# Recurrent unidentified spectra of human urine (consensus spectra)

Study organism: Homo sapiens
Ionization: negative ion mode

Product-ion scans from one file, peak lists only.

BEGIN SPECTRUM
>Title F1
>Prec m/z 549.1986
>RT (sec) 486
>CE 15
(263.104 999)
(549.198 370)
END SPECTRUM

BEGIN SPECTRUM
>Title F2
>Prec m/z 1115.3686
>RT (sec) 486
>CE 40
(145.062 999)
(429.109 211)
(127.051 165)
(319.061 161)
(411.099 142)
(412.083 140)
(547.152 107)
(263.104 105)
(430.094 81)
(226.999 73)
END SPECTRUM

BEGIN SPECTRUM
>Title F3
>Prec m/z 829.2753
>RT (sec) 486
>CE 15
(263.104 999)
(565.162 597)
(829.273 66)
(145.062 66)
END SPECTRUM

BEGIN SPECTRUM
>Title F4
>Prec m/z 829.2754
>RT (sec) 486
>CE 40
(145.062 999)
(127.051 180)
(429.110 128)
(319.061 126)
(411.099 114)
(412.083 106)
(226.999 67)
(263.104 59)
(301.051 56)
(294.041 51)
END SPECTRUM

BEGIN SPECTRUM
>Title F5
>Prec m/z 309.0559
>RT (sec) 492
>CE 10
(180.012 999)
(263.104 497)
(309.055 76)
END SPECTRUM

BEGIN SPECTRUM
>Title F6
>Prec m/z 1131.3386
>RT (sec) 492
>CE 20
(581.133 999)
(603.115 350)
(580.125 89)
(468.046 71)
(263.103 64)
(582.135 58)
(536.135 48)
END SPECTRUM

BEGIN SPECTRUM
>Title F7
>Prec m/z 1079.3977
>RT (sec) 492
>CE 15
(551.173 999)
END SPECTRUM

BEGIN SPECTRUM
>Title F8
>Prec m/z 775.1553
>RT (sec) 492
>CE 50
(234.007 999)
(351.065 515)
(243.007 446)
(395.055 221)
(236.023 151)
(317.008 147)
(178.049 144)
(134.059 135)
(324.054 127)
(325.086 114)
END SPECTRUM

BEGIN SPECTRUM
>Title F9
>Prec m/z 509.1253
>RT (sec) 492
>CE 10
(245.013 999)
END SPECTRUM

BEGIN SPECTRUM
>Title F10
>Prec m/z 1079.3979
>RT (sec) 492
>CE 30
(551.173 999)
(416.105 88)
(305.073 42)
END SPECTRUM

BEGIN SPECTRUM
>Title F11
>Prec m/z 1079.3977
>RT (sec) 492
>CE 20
(551.173 999)
END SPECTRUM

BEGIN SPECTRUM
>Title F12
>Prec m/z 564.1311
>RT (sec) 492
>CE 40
(300.018 999)
(176.072 834)
(220.062 651)
(256.029 184)
(148.077 129)
(273.034 112)
(310.997 90)
(145.062 85)
(300.054 70)
(274.036 50)
END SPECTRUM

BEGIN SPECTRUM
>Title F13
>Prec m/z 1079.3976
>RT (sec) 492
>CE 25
(551.173 999)
END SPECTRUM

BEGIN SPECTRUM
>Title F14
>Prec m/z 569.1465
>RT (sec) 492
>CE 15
(305.034 999)
(569.155 87)
END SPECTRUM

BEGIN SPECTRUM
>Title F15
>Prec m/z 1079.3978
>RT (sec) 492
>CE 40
(416.105 999)
(551.173 940)
(305.073 903)
(304.089 328)
(281.036 257)
(398.094 136)
(533.162 99)
(372.115 94)
(187.031 92)
(490.157 90)
END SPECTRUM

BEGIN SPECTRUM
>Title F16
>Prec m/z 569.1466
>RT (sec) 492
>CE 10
(305.034 999)
(569.154 94)
END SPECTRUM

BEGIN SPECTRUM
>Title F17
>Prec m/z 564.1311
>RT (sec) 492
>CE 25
(300.019 999)
(446.065 44)
END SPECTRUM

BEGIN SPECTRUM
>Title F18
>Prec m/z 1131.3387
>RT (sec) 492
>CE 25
(581.133 999)
(603.115 226)
(446.065 221)
(273.032 203)
(468.047 198)
(335.033 196)
(263.103 109)
(536.136 103)
(317.022 103)
(318.030 95)
END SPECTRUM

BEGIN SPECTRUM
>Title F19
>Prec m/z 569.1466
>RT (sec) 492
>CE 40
(225.077 999)
(305.034 379)
(79.957 258)
(145.062 67)
(305.073 61)
(166.063 48)
(80.965 45)
(323.054 43)
END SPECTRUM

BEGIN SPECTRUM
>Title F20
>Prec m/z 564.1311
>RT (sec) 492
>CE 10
(300.018 999)
END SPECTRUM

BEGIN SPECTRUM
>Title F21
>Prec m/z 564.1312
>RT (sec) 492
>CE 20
(300.019 999)
(446.066 46)
END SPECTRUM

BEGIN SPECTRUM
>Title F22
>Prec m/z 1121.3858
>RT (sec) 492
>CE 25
(263.104 999)
(145.062 237)
(549.197 85)
END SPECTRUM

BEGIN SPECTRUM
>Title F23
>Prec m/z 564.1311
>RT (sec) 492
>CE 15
(300.018 999)
END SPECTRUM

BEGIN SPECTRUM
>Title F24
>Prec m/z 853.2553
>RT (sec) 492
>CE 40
(325.031 999)
(206.989 158)
(145.062 106)
(225.000 70)
(163.983 57)
(343.042 50)
(324.035 42)
END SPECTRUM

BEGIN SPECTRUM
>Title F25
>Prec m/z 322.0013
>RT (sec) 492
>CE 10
(322.001 999)
(264.108 10)
END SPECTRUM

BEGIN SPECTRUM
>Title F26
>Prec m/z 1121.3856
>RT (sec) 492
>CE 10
(549.197 999)
END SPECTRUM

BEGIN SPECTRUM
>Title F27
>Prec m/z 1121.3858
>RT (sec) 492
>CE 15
(549.197 999)
(263.104 282)
END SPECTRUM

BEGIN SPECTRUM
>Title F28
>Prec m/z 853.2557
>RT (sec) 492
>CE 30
(325.031 999)
(343.042 54)
(324.035 41)
(145.062 41)
END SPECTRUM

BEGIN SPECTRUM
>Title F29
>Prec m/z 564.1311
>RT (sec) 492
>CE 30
(300.019 999)
(220.062 91)
(176.072 74)
(256.029 49)
(310.997 41)
(273.034 41)
(300.054 40)
END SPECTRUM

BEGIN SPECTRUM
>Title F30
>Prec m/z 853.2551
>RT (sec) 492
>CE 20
(325.031 999)
(589.143 455)
(263.104 92)
(343.042 62)
(324.036 44)
END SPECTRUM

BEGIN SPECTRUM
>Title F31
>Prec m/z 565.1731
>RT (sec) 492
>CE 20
(263.104 999)
(547.152 659)
(145.062 150)
(447.120 145)
(429.110 140)
(430.094 117)
(279.099 64)
(529.141 58)
(319.061 48)
(301.081 48)
END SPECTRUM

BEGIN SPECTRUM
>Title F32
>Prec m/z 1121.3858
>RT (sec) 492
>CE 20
(263.104 999)
(549.197 449)
(145.062 71)
END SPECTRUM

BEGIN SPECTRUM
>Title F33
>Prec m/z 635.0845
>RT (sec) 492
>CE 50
(231.969 999)
(230.985 427)
(222.992 364)
(233.985 313)
(232.977 270)
(323.048 253)
(321.032 204)
(178.049 191)
(141.958 177)
(266.026 175)
END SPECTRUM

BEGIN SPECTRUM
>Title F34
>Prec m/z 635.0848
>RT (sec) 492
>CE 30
(366.030 999)
(410.020 249)
(411.026 190)
(277.974 188)
(365.022 182)
(274.975 163)
(367.033 148)
(278.982 139)
(234.993 131)
(233.984 130)
END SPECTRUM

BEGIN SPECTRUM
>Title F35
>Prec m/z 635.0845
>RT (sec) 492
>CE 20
(410.020 999)
(366.030 367)
(411.024 209)
(277.974 119)
(278.982 100)
(435.010 93)
(433.009 93)
(290.982 52)
(434.012 50)
(367.033 49)
END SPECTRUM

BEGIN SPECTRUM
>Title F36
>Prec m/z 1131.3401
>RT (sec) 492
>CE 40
(273.033 999)
(310.997 147)
(145.062 114)
(181.978 107)
(317.023 75)
(428.056 70)
(446.066 67)
(310.013 65)
(271.018 64)
(335.034 41)
END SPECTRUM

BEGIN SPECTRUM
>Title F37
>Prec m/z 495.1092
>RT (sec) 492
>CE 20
(230.997 999)
(151.040 73)
END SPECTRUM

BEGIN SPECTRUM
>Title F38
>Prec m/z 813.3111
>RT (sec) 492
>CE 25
(263.104 999)
(549.185 813)
(531.174 418)
(145.062 347)
(414.116 225)
(488.168 114)
(513.164 66)
(396.105 59)
(303.084 58)
(413.133 52)
END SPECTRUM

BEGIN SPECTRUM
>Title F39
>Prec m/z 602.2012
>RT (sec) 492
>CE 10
(338.088 999)
(263.104 110)
END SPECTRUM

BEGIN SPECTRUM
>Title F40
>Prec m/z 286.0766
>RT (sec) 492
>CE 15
(286.076 999)
(207.030 23)
(207.066 15)
(193.023 10)
(167.044 8)
(194.027 7)
(206.046 7)
(206.082 6)
END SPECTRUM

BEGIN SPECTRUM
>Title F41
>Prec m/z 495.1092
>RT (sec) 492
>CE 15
(230.997 999)
END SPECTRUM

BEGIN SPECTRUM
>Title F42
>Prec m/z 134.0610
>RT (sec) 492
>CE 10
(134.061 999)
(133.049 8)
END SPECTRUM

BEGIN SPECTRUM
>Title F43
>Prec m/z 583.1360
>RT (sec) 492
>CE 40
(275.034 999)
(145.062 601)
(183.979 593)
(155.984 497)
(273.018 476)
(220.028 234)
(100.942 148)
(274.036 94)
(153.968 93)
(273.034 88)
END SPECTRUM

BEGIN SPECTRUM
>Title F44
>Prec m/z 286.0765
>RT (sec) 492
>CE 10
(286.076 999)
(193.023 8)
(194.027 7)
(207.030 5)
END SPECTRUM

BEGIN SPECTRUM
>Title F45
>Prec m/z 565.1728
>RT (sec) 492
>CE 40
(145.062 999)
(319.062 545)
(411.099 427)
(208.988 413)
(412.083 370)
(294.041 335)
(301.051 334)
(226.999 310)
(429.110 302)
(127.051 297)
END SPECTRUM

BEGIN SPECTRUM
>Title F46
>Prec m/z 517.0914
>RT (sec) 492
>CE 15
(230.997 999)
(263.104 671)
(517.090 133)
END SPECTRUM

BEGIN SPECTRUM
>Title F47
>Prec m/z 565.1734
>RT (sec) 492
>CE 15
(263.104 999)
(547.152 200)
END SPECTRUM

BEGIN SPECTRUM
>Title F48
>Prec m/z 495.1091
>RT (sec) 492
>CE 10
(230.997 999)
END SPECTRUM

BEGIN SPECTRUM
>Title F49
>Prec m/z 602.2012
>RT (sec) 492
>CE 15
(338.088 999)
(263.104 116)
END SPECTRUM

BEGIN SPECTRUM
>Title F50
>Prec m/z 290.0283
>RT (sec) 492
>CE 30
(200.032 999)
(203.111 402)
(88.987 291)
(134.060 107)
(178.050 102)
(162.839 99)
(218.043 94)
(231.970 77)
(201.036 69)
(116.928 62)
END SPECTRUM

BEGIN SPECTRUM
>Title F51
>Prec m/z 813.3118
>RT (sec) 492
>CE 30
(263.104 999)
(145.062 971)
(531.173 524)
(549.185 428)
(414.116 423)
(488.168 334)
(396.105 287)
(303.084 279)
(470.158 216)
(413.132 184)
END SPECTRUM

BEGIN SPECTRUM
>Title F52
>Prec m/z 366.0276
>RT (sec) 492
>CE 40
(184.977 999)
(141.971 497)
(274.016 431)
(155.974 228)
(156.982 101)
(142.930 93)
(302.011 80)
(126.935 68)
(101.939 65)
(127.942 55)
END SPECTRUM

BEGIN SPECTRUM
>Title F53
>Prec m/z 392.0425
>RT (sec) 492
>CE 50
(111.044 999)
(191.001 505)
(80.964 386)
(134.060 234)
(178.050 117)
(79.956 91)
(159.893 65)
(85.029 51)
(112.047 48)
(158.892 47)
END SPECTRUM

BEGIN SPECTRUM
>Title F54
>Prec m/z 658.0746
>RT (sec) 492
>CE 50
(323.047 999)
(266.026 717)
(231.969 658)
(189.994 151)
(233.984 134)
(324.051 123)
(222.992 80)
(205.990 78)
(267.029 68)
(134.059 65)
END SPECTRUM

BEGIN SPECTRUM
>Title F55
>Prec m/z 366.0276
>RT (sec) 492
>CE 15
(320.022 999)
(276.031 444)
(366.027 354)
(274.016 92)
(184.977 50)
(348.016 49)
END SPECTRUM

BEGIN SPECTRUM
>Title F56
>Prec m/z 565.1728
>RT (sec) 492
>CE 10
(263.104 999)
(547.152 54)
END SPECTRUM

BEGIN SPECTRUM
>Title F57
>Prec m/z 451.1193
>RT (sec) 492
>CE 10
(187.007 999)
END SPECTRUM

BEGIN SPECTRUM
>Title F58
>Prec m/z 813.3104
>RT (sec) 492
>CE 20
(549.185 999)
(263.104 704)
(531.174 170)
(145.062 84)
(414.116 71)
END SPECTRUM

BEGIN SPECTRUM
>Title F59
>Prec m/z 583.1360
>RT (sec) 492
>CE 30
(275.034 999)
(319.024 261)
(273.018 136)
(145.062 103)
(183.979 98)
(263.104 97)
(155.984 50)
(220.028 50)
END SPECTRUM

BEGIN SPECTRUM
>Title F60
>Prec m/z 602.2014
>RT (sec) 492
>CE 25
(338.088 999)
(193.035 288)
(263.104 142)
(145.062 66)
END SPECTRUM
